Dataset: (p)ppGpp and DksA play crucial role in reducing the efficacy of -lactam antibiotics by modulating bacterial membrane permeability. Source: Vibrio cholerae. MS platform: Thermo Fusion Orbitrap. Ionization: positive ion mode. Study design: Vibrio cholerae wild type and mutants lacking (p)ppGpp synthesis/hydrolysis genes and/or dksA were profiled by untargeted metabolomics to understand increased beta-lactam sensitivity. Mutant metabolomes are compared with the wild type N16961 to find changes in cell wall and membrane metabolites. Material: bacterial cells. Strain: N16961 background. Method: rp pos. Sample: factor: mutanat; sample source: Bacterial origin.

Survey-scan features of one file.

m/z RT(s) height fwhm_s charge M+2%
115.0387 220 7.3e3 43 - -
237.1852 220 5.4e3 7 - -
594.1584 220 5.2e3 62 - -
442.3012 220 5.2e3 37 - -
236.2091 220 4.9e3 23 - -
348.0705 220 4.0e3 18 - -
179.1051 220 4.0e3 23 - -
175.0965 220 3.6e3 16 - -
279.0647 222 1.1e4 7 - -
161.1173 222 4.7e3 23 - -
702.0924 222 4.4e3 25 - -
102.1279 222 3.9e3 14 - -
152.0165 222 3.9e3 32 - -
234.0972 224 3.0e4 27 - -
136.0618 224 1.9e4 11 - -
338.1096 224 1.2e4 16 - -
217.1071 224 6.7e3 73 - -
289.2375 224 3.6e3 27 - -
181.0846 224 3.3e3 16 - -
111.0442 225 1.4e4 11 - -
680.1101 225 9.3e3 39 - -
118.0500 225 5.7e3 76 - -
83.0493 225 5.4e3 66 - -
238.0790 225 4.6e3 27 - -
217.1588 225 4.3e3 25 - -
162.9914 227 2.2e4 28 - -
277.1394 227 1.4e4 7 - -
93.0128 227 4.8e3 60 - -
122.0894 227 3.9e3 21 - -
323.0987 229 1.7e4 12 - -
225.1962 229 6.6e3 189 - -
201.1122 229 5.3e3 11 - -
383.1678 229 4.8e3 43 - -
179.1795 229 4.7e3 27 - -
215.2006 229 4.5e3 16 - -
158.0812 229 3.8e3 16 - -
118.0945 229 3.6e3 18 - -
117.1023 229 3.3e3 23 - -
165.0910 231 2.9e4 12 - -
253.2164 231 8.1e3 94 - -
